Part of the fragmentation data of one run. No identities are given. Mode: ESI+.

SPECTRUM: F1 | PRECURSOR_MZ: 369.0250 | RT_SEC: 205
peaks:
> 358.015   100
> 357.310   45
> 349.010   69
> 348.730   48
> 348.700   42
> 346.902   42
> 339.242   37
> 339.007   65
> 326.990   61
> 323.030   39
> 321.983   47
> 313.928   58
> 305.944   37
> 281.064   60
> 273.126   42
> 271.932   56
> 267.944   56
> 237.028   48
> 215.914   40
> 212.914   37
> 191.041   42
> 186.225   37
> 175.141   47
> 151.146   56
> 141.996   45
> 129.003   45
> 123.115   48
> 120.972   42

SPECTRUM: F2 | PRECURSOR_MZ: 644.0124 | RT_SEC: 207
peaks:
> 644.010   100
> 641.508   5
> 641.004   14
> 621.066   2
> 617.973   2
> 602.012   7
> 591.899   3
> 564.741   2
> 555.942   2
> 540.005   2
> 519.496   3
> 518.012   3
> 492.350   2
> 487.957   2
> 417.099   2
> 415.047   3
> 410.047   2
> 380.871   2
> 380.842   3
> 364.997   2
> 325.008   2
> 315.062   3
> 309.922   2
> 300.091   2
> 294.112   3
> 289.952   2
> 256.119   3
> 224.153   4

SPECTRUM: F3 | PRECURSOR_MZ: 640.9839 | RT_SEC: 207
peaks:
> 639.279   50
> 638.483   46
> 602.026   83
> 601.939   46
> 540.926   50
> 539.911   59
> 525.886   48
> 519.992   57
> 509.004   48
> 485.940   52
> 485.012   50
> 482.837   46
> 474.818   63
> 469.988   76
> 415.885   46
> 392.923   70
> 384.888   50
> 383.022   61
> 318.102   48
> 301.164   48
> 277.060   83
> 267.939   67
> 242.182   61
> 233.924   54
> 198.944   54
> 180.887   46
> 146.003   100
> 134.061   72

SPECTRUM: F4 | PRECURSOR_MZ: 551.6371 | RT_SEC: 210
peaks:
> 551.637   100
> 545.115   7
> 502.985   7
> 472.737   7
> 459.416   7
> 457.246   7
> 442.037   13
> 418.885   7
> 415.009   7
> 411.012   7
> 409.000   9
> 366.945   7
> 366.867   7
> 345.027   12
> 341.148   7
> 339.341   13
> 316.977   8
> 310.968   7
> 310.914   9
> 298.338   8
> 296.347   11
> 284.082   7
> 246.077   10
> 211.099   7
> 203.085   10
> 199.102   8
> 176.042   7
> 110.975   7

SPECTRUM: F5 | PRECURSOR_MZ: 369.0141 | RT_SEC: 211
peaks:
> 369.016   75
> 360.017   60
> 358.985   50
> 358.003   88
> 347.432   77
> 346.799   58
> 339.005   100
> 336.026   77
> 333.215   62
> 317.993   62
> 315.073   52
> 309.950   75
> 307.014   73
> 304.680   73
> 289.200   54
> 288.984   83
> 276.968   90
> 266.892   85
> 252.865   54
> 232.923   54
> 207.015   54
> 183.969   54
> 169.006   58
> 140.891   52
> 117.091   73
> 115.013   54

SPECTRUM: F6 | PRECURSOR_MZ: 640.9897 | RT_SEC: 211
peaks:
> 637.980   52
> 622.021   47
> 617.980   33
> 602.021   100
> 601.976   34
> 599.165   29
> 537.597   37
> 528.903   40
> 513.039   31
> 509.541   34
> 496.843   29
> 452.892   34
> 443.179   62
> 406.032   38
> 394.971   28
> 349.967   28
> 345.967   30
> 342.332   30
> 337.200   28
> 333.957   40
> 311.107   28
> 289.087   28
> 251.930   30
> 248.930   33
> 238.968   30
> 227.920   29
> 213.962   33
> 195.077   30

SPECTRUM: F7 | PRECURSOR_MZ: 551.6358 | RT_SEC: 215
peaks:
> 551.633   100
> 545.047   4
> 518.034   4
> 513.120   4
> 511.511   5
> 488.528   4
> 486.005   4
> 480.087   3
> 450.984   3
> 442.833   3
> 424.510   5
> 418.816   3
> 391.969   7
> 357.048   4
> 352.401   3
> 338.850   4
> 329.978   3
> 321.193   4
> 314.169   6
> 310.946   4
> 298.345   23
> 264.944   4
> 263.024   5
> 239.113   4
> 215.132   3
> 158.921   3
> 152.894   4
> 135.997   3

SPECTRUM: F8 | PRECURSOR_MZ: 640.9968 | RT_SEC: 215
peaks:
> 641.006   100
> 631.127   14
> 622.032   14
> 602.023   53
> 591.829   13
> 558.015   14
> 541.998   17
> 523.500   12
> 518.006   21
> 514.107   13
> 505.822   13
> 463.347   12
> 459.944   13
> 371.973   11
> 358.942   11
> 329.960   20
> 290.928   14
> 288.923   16
> 273.006   13
> 245.968   16
> 238.978   14
> 226.919   12
> 223.141   13
> 210.960   12
> 195.105   14
> 167.935   11
> 118.001   13
> 96.087   22

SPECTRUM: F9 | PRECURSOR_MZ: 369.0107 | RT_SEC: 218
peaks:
> 367.168   45
> 360.007   48
> 358.012   100
> 355.932   29
> 351.068   34
> 351.021   37
> 349.007   63
> 348.961   34
> 348.749   42
> 348.674   30
> 348.431   35
> 345.054   49
> 339.226   34
> 339.035   57
> 339.007   33
> 332.167   42
> 331.363   42
> 331.217   33
> 329.911   37
> 306.965   53
> 304.865   37
> 291.950   35
> 273.002   31
> 224.942   33
> 210.920   31
> 135.099   33
> 117.096   35
> 93.060   29

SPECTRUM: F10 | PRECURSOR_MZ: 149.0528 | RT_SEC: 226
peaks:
> 130.008   42
> 122.019   65
> 119.017   100
> 105.979   33
> 105.033   95
> 82.067   58

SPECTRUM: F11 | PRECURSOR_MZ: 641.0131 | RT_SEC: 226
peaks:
> 637.963   39
> 622.008   30
> 618.516   35
> 603.033   55
> 602.025   100
> 598.964   41
> 572.993   30
> 571.960   31
> 540.008   31
> 539.957   29
> 532.508   34
> 525.010   30
> 504.610   35
> 499.982   42
> 495.138   33
> 485.726   33
> 383.458   30
> 382.920   36
> 371.036   31
> 364.238   39
> 355.783   37
> 299.253   34
> 298.100   63
> 287.127   45
> 226.119   31
> 225.032   30
> 208.967   59
> 158.029   35

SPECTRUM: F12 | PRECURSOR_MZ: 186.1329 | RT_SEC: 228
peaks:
> 186.133   7
> 182.130   6
> 181.125   20
> 181.009   16
> 177.016   11
> 169.138   6
> 164.119   23
> 163.114   100
> 163.000   6
> 160.031   5
> 144.980   9
> 143.996   11
> 137.984   8
> 127.093   16
> 123.105   9
> 117.987   7
> 91.057   11
> 85.064   9
> 84.962   6
> 77.007   11
> 75.025   8

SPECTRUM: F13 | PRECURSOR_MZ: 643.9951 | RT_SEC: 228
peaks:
> 641.501   57
> 641.027   72
> 602.053   38
> 602.009   100
> 587.135   32
> 582.949   33
> 581.788   33
> 580.889   33
> 549.972   30
> 524.469   33
> 520.011   32
> 500.104   30
> 487.940   36
> 479.893   33
> 471.235   38
> 462.931   33
> 457.985   39
> 449.972   33
> 393.962   46
> 379.948   30
> 377.939   42
> 338.114   38
> 335.979   36
> 290.088   30
> 275.022   41
> 254.923   32
> 241.096   36
> 197.081   35

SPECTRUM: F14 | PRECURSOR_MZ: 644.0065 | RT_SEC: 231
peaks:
> 644.009   100
> 641.988   3
> 641.523   5
> 641.010   13
> 623.019   3
> 620.518   2
> 602.029   10
> 601.992   5
> 586.038   2
> 585.135   3
> 571.883   2
> 563.401   3
> 552.133   3
> 530.444   2
> 521.263   3
> 490.900   2
> 465.241   2
> 436.957   2
> 363.991   3
> 343.207   2
> 327.155   3
> 321.174   2
> 266.877   2
> 245.109   2
> 236.954   2
> 208.990   3
> 165.020   2
> 98.984   3

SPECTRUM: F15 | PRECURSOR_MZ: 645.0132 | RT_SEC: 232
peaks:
> 645.009   100
> 641.513   30
> 630.952   27
> 602.145   44
> 602.032   33
> 598.993   33
> 573.028   29
> 557.011   28
> 556.807   28
> 539.275   27
> 536.921   30
> 509.673   29
> 502.126   32
> 498.240   30
> 477.985   30
> 454.890   26
> 436.874   24
> 417.003   37
> 407.817   30
> 378.373   41
> 320.875   32
> 286.949   33
> 225.837   24
> 159.003   30
> 158.095   37
> 149.063   28
> 138.030   26
> 119.013   35

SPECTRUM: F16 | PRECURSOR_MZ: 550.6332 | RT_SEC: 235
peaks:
> 550.631   100
> 543.662   3
> 509.893   3
> 498.044   3
> 487.007   2
> 470.022   3
> 458.007   3
> 440.748   4
> 438.495   3
> 434.198   3
> 412.269   3
> 402.966   2
> 380.955   2
> 373.100   3
> 361.002   2
> 347.055   3
> 341.239   3
> 308.105   3
> 298.345   11
> 297.320   2
> 296.999   3
> 296.331   3
> 289.913   3
> 263.013   4
> 219.152   2
> 211.064   3
> 202.065   3
> 197.024   3

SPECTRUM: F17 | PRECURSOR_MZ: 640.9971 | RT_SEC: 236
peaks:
> 641.000   92
> 639.052   40
> 631.013   58
> 603.023   61
> 602.022   100
> 583.033   42
> 568.295   53
> 561.967   48
> 556.510   47
> 550.107   48
> 525.438   42
> 519.447   48
> 504.155   47
> 493.438   50
> 459.903   42
> 445.271   40
> 408.110   77
> 395.025   56
> 353.962   40
> 338.007   50
> 336.949   47
> 272.019   42
> 247.100   44
> 199.129   42
> 189.062   40
> 188.022   56
> 135.006   40
> 127.985   44

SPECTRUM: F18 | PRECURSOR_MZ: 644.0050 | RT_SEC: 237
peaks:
> 644.011   100
> 642.013   11
> 641.516   9
> 641.011   41
> 622.016   7
> 609.335   7
> 602.029   9
> 539.117   6
> 514.087   6
> 501.294   6
> 479.910   7
> 464.843   6
> 457.742   6
> 455.879   8
> 417.971   5
> 393.981   8
> 380.101   6
> 359.944   5
> 356.973   5
> 343.001   6
> 248.854   6
> 242.993   6
> 226.947   5
> 215.050   6
> 198.961   6
> 186.966   6
> 167.938   7
> 86.099   9

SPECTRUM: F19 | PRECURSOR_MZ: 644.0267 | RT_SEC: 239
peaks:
> 642.287   25
> 641.011   100
> 617.957   33
> 602.015   56
> 601.951   26
> 570.783   25
> 564.971   38
> 562.016   35
> 557.002   29
> 538.452   27
> 532.063   26
> 524.981   37
> 517.287   31
> 476.003   26
> 461.026   31
> 338.193   29
> 336.207   31
> 310.380   28
> 307.028   25
> 276.980   27
> 276.931   27
> 270.941   27
> 265.907   30
> 249.087   25
> 219.056   27
> 217.965   24
> 121.984   25
> 114.918   28

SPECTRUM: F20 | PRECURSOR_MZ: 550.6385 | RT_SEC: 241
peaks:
> 532.009   27
> 526.007   32
> 505.029   27
> 453.993   33
> 453.098   33
> 437.212   46
> 428.302   49
> 407.933   28
> 399.089   33
> 391.025   27
> 369.903   28
> 352.980   29
> 334.660   41
> 319.092   43
> 319.070   32
> 299.340   48
> 298.353   100
> 296.324   38
> 272.958   30
> 258.938   27
> 243.025   39
> 221.006   27
> 189.010   30
> 181.082   25
> 173.007   61
> 158.075   34
> 143.039   33
> 132.985   39

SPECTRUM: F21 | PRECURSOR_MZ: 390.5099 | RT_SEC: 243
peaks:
> 388.226   73
> 376.740   58
> 360.010   89
> 358.003   71
> 355.018   53
> 349.002   80
> 345.233   62
> 336.007   62
> 333.897   56
> 327.967   73
> 327.012   76
> 325.226   71
> 304.327   100
> 300.925   62
> 297.994   82
> 291.951   56
> 284.856   51
> 271.921   56
> 252.934   73
> 245.934   80
> 202.969   76
> 178.138   67
> 170.989   69
> 165.086   53
> 133.973   51

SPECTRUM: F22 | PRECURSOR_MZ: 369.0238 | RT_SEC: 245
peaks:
> 367.208   79
> 362.216   66
> 360.007   57
> 359.020   57
> 358.010   71
> 353.881   45
> 348.014   79
> 347.390   69
> 345.215   100
> 339.989   52
> 339.219   45
> 338.768   45
> 333.989   47
> 327.977   47
> 318.999   59
> 313.947   93
> 308.998   53
> 304.188   48
> 300.917   48
> 292.959   60
> 288.951   47
> 247.936   59
> 182.982   47
> 141.092   45
> 135.119   45
> 95.047   57

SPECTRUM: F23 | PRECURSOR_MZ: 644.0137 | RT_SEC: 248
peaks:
> 644.010   100
> 641.497   5
> 641.325   2
> 641.114   2
> 641.007   10
> 622.019   2
> 604.083   2
> 602.016   6
> 595.491   2
> 594.187   3
> 564.050   2
> 552.960   2
> 551.838   3
> 539.966   2
> 522.090   2
> 517.938   2
> 511.954   2
> 507.838   2
> 495.103   2
> 477.925   2
> 428.353   2
> 419.019   2
> 318.002   2
> 316.846   2
> 296.009   2
> 266.914   2
> 255.158   2
> 217.007   2

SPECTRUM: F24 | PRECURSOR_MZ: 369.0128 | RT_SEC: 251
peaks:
> 357.220   58
> 355.954   56
> 348.998   56
> 348.728   70
> 348.011   74
> 339.388   66
> 339.002   100
> 335.147   48
> 331.212   76
> 325.065   58
> 324.198   78
> 313.940   48
> 306.978   48
> 296.941   84
> 284.909   48
> 277.083   68
> 276.990   66
> 269.941   94
> 265.936   74
> 247.930   92
> 246.056   48
> 227.925   64
> 219.000   56
> 183.083   52
> 177.097   70
> 153.123   64
> 120.976   48
> 85.101   64

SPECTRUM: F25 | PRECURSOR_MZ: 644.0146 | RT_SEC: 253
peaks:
> 644.011   100
> 642.432   6
> 641.480   8
> 641.000   20
> 623.019   4
> 602.027   8
> 586.921   4
> 530.545   5
> 506.847   5
> 492.141   4
> 450.063   4
> 426.515   4
> 400.127   4
> 397.906   5
> 393.965   4
> 393.000   4
> 385.051   4
> 377.056   4
> 365.100   5
> 352.939   6
> 330.144   4
> 290.001   4
> 273.184   4
> 228.140   4
> 225.020   5
> 206.931   5
> 124.990   4
> 108.018   5

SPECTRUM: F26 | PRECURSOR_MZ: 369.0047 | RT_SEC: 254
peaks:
> 360.006   96
> 358.013   51
> 357.729   75
> 352.056   64
> 338.999   53
> 335.214   68
> 329.959   51
> 325.085   81
> 317.731   49
> 312.953   60
> 311.952   74
> 311.256   49
> 290.990   53
> 290.000   49
> 285.987   100
> 280.136   55
> 276.986   68
> 262.110   57
> 254.924   53
> 247.934   87
> 137.096   53
> 81.069   62
> 79.054   49

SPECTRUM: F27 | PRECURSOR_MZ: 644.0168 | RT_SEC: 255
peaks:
> 644.007   100
> 641.630   8
> 641.475   6
> 641.012   16
> 625.556   5
> 619.945   4
> 602.018   7
> 570.797   4
> 552.261   4
> 548.989   4
> 540.009   5
> 489.370   5
> 422.914   4
> 354.926   4
> 347.319   5
> 332.929   4
> 332.075   5
> 308.939   4
> 308.344   4
> 284.826   4
> 234.128   7
> 213.009   5
> 208.926   5
> 208.056   7
> 152.976   6
> 145.067   6
> 140.069   5
> 116.919   4

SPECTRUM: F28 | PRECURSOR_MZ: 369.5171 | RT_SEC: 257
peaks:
> 360.022   61
> 359.972   39
> 353.846   46
> 348.997   64
> 348.010   85
> 347.327   49
> 339.007   36
> 332.010   38
> 328.997   38
> 328.047   36
> 326.099   45
> 313.150   39
> 301.001   53
> 297.984   49
> 288.971   46
> 278.162   73
> 269.943   39
> 247.933   100
> 246.924   55
> 231.973   45
> 229.919   68
> 203.960   36
> 186.955   36
> 172.995   42
> 167.031   41
> 95.085   43

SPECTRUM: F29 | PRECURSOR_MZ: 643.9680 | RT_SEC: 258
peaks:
> 641.098   17
> 641.010   100
> 617.217   16
> 611.552   18
> 602.019   81
> 601.304   18
> 596.978   22
> 593.853   38
> 587.972   19
> 583.461   21
> 581.162   27
> 564.666   18
> 538.011   18
> 521.426   17
> 510.963   16
> 505.032   16
> 392.963   25
> 389.399   18
> 383.040   16
> 362.710   20
> 352.916   17
> 349.043   39
> 317.005   21
> 304.989   19
> 230.831   18
> 186.979   19
> 177.000   20
> 135.087   16

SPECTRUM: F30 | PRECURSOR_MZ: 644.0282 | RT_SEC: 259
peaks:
> 642.384   39
> 641.499   45
> 641.134   25
> 641.005   100
> 602.036   75
> 596.317   20
> 564.003   34
> 562.479   20
> 562.040   20
> 555.021   22
> 553.265   28
> 553.205   21
> 551.323   31
> 543.012   22
> 513.055   21
> 511.238   27
> 479.975   42
> 470.970   28
> 442.005   21
> 424.022   26
> 380.982   25
> 337.104   26
> 322.173   22
> 299.329   25
> 257.959   22
> 248.922   30
> 206.964   22
> 202.013   23

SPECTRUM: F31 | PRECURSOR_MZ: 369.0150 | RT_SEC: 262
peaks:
> 361.995   45
> 360.986   65
> 360.182   58
> 348.999   100
> 348.180   42
> 346.127   42
> 339.698   60
> 339.364   48
> 338.997   89
> 338.751   79
> 338.012   94
> 333.962   47
> 329.000   50
> 327.843   50
> 316.959   56
> 307.996   58
> 299.988   47
> 297.300   58
> 277.056   42
> 265.954   82
> 247.937   42
> 244.910   52
> 238.795   55
> 201.168   47
> 165.088   40
> 152.945   52
> 133.026   42
> 123.118   52

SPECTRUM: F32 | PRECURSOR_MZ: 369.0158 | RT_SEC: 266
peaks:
> 359.992   62
> 358.009   52
> 352.958   50
> 350.036   50
> 349.995   60
> 345.030   48
> 338.974   50
> 335.248   60
> 330.011   82
> 325.901   50
> 316.996   52
> 285.940   58
> 282.916   50
> 254.929   86
> 247.931   100
> 244.927   90
> 243.933   50
> 227.929   54
> 224.945   58
> 218.967   58
> 212.877   72
> 207.957   48
> 205.956   72
> 187.029   54
> 169.949   52
> 169.026   72
> 81.068   52

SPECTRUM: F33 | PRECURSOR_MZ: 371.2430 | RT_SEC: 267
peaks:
> 371.240   100
> 369.293   20
> 369.021   16
> 358.005   16
> 349.005   24
> 348.001   27
> 338.986   17
> 337.990   16
> 333.948   19
> 330.973   19
> 328.019   20
> 318.676   23
> 298.221   19
> 288.275   18
> 286.989   20
> 267.005   15
> 254.917   19
> 248.015   16
> 247.929   23
> 215.158   16
> 197.158   20
> 186.991   17
> 138.988   15
> 129.050   15
> 117.997   17
> 111.126   18

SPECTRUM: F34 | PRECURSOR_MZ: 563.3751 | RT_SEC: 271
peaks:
> 563.375   100
> 561.350   8
> 549.558   11
> 547.361   9
> 547.060   8
> 514.966   7
> 491.146   7
> 473.259   8
> 473.224   12
> 459.211   7
> 451.110   7
> 439.488   10
> 433.922   7
> 429.501   7
> 407.141   8
> 378.899   7
> 374.032   7
> 367.367   7
> 359.164   6
> 350.267   11
> 337.021   12
> 302.060   8
> 246.919   10
> 234.006   7
> 197.051   12
> 190.019   9
> 86.095   7
> 85.101   10

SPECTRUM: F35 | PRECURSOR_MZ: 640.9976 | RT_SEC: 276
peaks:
> 641.001   100
> 637.417   38
> 631.017   45
> 628.079   51
> 608.943   43
> 603.017   34
> 563.158   67
> 563.050   34
> 553.547   36
> 528.981   37
> 467.433   43
> 460.366   37
> 443.140   33
> 406.487   33
> 391.087   42
> 338.019   42
> 337.210   39
> 325.854   38
> 308.857   33
> 307.035   39
> 293.062   42
> 289.942   41
> 265.157   54
> 258.113   41
> 240.969   33
> 204.968   42
> 194.901   39
> 189.922   36

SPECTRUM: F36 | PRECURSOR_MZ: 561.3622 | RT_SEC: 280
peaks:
> 561.362   100
> 555.969   8
> 540.529   8
> 535.304   9
> 532.788   8
> 515.500   8
> 510.979   7
> 501.277   7
> 474.035   10
> 429.993   7
> 426.025   7
> 417.186   8
> 413.006   7
> 398.893   9
> 343.075   7
> 310.973   7
> 310.905   8
> 297.065   8
> 291.978   8
> 263.013   9
> 249.151   7
> 244.876   8
> 238.950   10
> 205.060   11
> 204.071   7
> 195.012   7
> 152.891   7
> 117.088   7

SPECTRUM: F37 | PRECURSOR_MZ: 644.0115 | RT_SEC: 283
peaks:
> 644.012   100
> 641.456   6
> 640.942   6
> 602.023   8
> 582.045   6
> 556.309   6
> 525.195   5
> 519.989   5
> 509.658   9
> 486.923   5
> 436.051   5
> 407.032   5
> 400.167   5
> 392.954   5
> 377.068   5
> 363.144   6
> 352.282   5
> 310.954   6
> 309.948   5
> 299.064   5
> 298.897   6
> 285.147   6
> 270.920   5
> 268.974   5
> 243.002   5
> 240.058   6
> 211.028   5
> 131.977   7

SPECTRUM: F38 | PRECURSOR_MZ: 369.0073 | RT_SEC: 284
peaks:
> 367.202   65
> 360.871   39
> 358.013   100
> 349.008   71
> 348.710   93
> 348.032   96
> 343.220   41
> 338.004   44
> 330.007   36
> 322.992   41
> 320.768   35
> 303.045   40
> 297.077   44
> 289.943   37
> 283.076   48
> 272.050   40
> 255.006   37
> 248.915   55
> 247.935   81
> 240.138   35
> 229.924   48
> 216.971   44
> 207.994   36
> 188.997   49
> 157.997   35
> 140.066   44
> 138.989   36
> 135.113   40

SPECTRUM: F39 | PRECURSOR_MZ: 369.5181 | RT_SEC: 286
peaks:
> 367.178   31
> 358.012   100
> 350.007   68
> 348.010   32
> 341.714   37
> 339.010   31
> 338.950   27
> 337.014   46
> 329.989   42
> 326.971   28
> 317.969   23
> 307.933   24
> 299.079   24
> 297.996   28
> 292.946   36
> 285.935   28
> 247.931   77
> 247.062   26
> 233.989   25
> 229.930   64
> 210.921   26
> 208.054   29
> 158.962   25

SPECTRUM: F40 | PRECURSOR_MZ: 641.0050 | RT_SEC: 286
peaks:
> 602.879   53
> 602.006   100
> 601.865   50
> 597.975   40
> 596.095   45
> 586.916   55
> 582.457   55
> 549.051   45
> 498.883   48
> 495.000   52
> 466.897   48
> 438.801   38
> 418.967   40
> 418.439   47
> 337.097   40
> 328.037   38
> 314.150   45
> 290.962   43
> 232.912   47
> 217.085   47
> 213.152   59
> 213.090   53
> 208.890   52
> 201.010   48
> 151.007   45
> 150.983   41
> 139.069   41
> 135.972   47

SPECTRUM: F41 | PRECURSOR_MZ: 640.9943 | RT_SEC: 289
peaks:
> 640.997   85
> 631.519   65
> 619.643   56
> 613.998   49
> 602.015   100
> 597.052   73
> 595.972   58
> 583.023   45
> 578.990   49
> 574.031   45
> 564.117   45
> 557.958   47
> 553.021   45
> 542.950   45
> 505.153   47
> 498.886   96
> 472.998   64
> 438.478   51
> 431.038   45
> 419.100   47
> 384.875   42
> 326.893   49
> 304.895   53
> 283.126   51
> 263.226   49
> 247.128   55
> 201.008   42
> 191.958   49

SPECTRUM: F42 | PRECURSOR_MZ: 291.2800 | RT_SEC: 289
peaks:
> 291.278   100
> 289.255   55
> 287.115   52
> 272.266   95
> 258.165   70
> 248.019   45
> 247.239   41
> 239.296   82
> 239.033   75
> 231.061   55
> 207.117   41
> 207.017   45
> 199.061   50
> 185.140   86
> 183.033   43
> 177.027   55
> 170.862   36
> 149.024   59
> 130.999   64
> 90.976   45

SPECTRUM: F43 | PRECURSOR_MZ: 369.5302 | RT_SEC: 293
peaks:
> 360.012   100
> 349.010   37
> 348.334   74
> 341.892   43
> 338.996   53
> 337.008   40
> 333.162   43
> 322.961   40
> 317.954   40
> 313.985   38
> 313.944   37
> 308.000   35
> 297.992   47
> 297.891   40
> 286.938   35
> 279.867   46
> 268.242   40
> 263.945   35
> 254.934   38
> 253.001   49
> 247.932   75
> 247.022   34
> 243.021   35
> 238.931   35
> 229.061   43
> 200.983   38
> 181.104   41
> 177.019   37

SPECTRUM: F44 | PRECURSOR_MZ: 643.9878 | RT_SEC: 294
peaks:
> 641.496   45
> 641.013   100
> 640.987   83
> 629.970   48
> 619.726   34
> 603.112   35
> 603.023   58
> 602.012   61
> 591.892   34
> 581.952   87
> 581.553   44
> 573.463   42
> 573.054   38
> 560.007   41
> 544.994   38
> 453.987   35
> 439.736   34
> 405.928   37
> 399.002   35
> 371.159   34
> 304.022   41
> 252.981   41
> 221.087   34
> 146.070   44
> 141.055   37
> 132.970   44
> 118.000   48
> 99.973   38

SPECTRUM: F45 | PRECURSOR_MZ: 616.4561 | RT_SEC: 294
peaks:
> 558.017   42
> 540.005   100
> 477.987   67
> 475.997   54
> 455.986   37
> 413.973   50
> 393.970   53
> 391.977   33
> 351.963   26
> 349.961   26
> 331.957   51
> 309.949   47
> 291.935   31
> 290.927   33
> 289.949   50
> 287.951   83
> 285.954   37
> 274.934   45
> 269.936   47
> 267.940   30
> 265.945   23
> 247.931   43
> 246.922   41
> 245.937   80
> 244.926   55
> 243.942   60
> 227.927   35
> 204.977   23

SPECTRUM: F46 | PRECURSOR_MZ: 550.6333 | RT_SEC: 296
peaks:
> 550.626   100
> 548.717   5
> 548.567   4
> 548.498   5
> 519.093   5
> 517.267   4
> 512.838   5
> 498.989   6
> 477.038   4
> 466.043   4
> 461.913   4
> 441.058   6
> 425.000   5
> 423.023   5
> 412.909   4
> 362.414   4
> 337.970   4
> 326.170   4
> 311.929   5
> 307.678   5
> 306.055   6
> 299.342   5
> 255.118   4
> 241.106   4
> 218.031   6
> 207.994   9
> 207.056   4
> 183.043   6

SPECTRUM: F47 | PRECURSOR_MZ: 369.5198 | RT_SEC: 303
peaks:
> 367.208   35
> 360.014   62
> 356.117   33
> 349.009   36
> 348.680   30
> 348.008   52
> 347.724   42
> 345.002   31
> 338.999   33
> 331.103   33
> 327.915   36
> 319.177   36
> 318.995   33
> 306.982   42
> 300.098   36
> 286.936   30
> 247.935   100
> 247.046   38
> 232.958   34
> 210.925   30
> 166.005   33
> 165.165   34
> 154.942   30
> 138.917   45
> 136.003   39
> 119.086   38

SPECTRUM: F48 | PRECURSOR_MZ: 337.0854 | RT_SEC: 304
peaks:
> 335.212   54
> 328.900   54
> 324.051   70
> 320.999   100
> 288.052   51
> 279.153   51
> 277.139   81
> 275.154   84
> 272.214   78
> 266.134   62
> 257.044   76
> 223.002   68
> 215.022   100
> 198.941   59
> 172.951   54
> 135.982   65
> 133.057   51
> 105.032   65

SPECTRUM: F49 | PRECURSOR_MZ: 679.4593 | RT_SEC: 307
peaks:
> 679.463   100
> 677.456   3
> 677.297   3
> 651.081   4
> 634.990   4
> 630.076   5
> 627.167   3
> 622.033   4
> 539.922   4
> 538.524   4
> 537.497   4
> 533.040   3
> 526.399   4
> 515.218   3
> 457.019   3
> 443.076   3
> 440.806   3
> 414.110   3
> 367.084   5
> 345.079   4
> 331.216   3
> 304.024   4
> 302.020   3
> 284.116   5
> 181.024   3
> 125.033   4
> 124.081   6
> 120.083   3

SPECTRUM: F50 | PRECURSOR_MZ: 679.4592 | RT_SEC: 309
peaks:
> 679.463   100
> 661.561   2
> 623.987   2
> 623.621   2
> 609.950   2
> 591.984   2
> 581.599   2
> 562.460   2
> 558.960   2
> 558.485   2
> 538.524   3
> 538.486   2
> 537.506   2
> 526.872   2
> 490.260   2
> 476.395   2
> 441.412   2
> 404.927   2
> 397.293   2
> 396.922   2
> 379.444   2
> 374.881   2
> 366.031   2
> 360.005   2
> 359.204   2
> 298.274   2
> 184.072   2
> 135.085   2

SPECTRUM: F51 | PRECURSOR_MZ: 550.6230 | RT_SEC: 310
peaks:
> 550.631   100
> 547.423   5
> 499.147   6
> 488.985   4
> 456.755   3
> 398.944   3
> 387.006   5
> 374.942   5
> 345.914   4
> 337.105   5
> 324.837   4
> 305.909   5
> 304.908   6
> 303.861   4
> 300.825   4
> 298.350   12
> 297.339   5
> 296.327   4
> 295.221   5
> 293.022   4
> 280.967   6
> 250.070   4
> 208.005   4
> 193.019   4
> 192.885   4
> 139.039   4
> 134.914   4
> 89.058   6

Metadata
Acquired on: impact
Run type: blank
Method: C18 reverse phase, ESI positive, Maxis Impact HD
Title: Malawi Legume Study
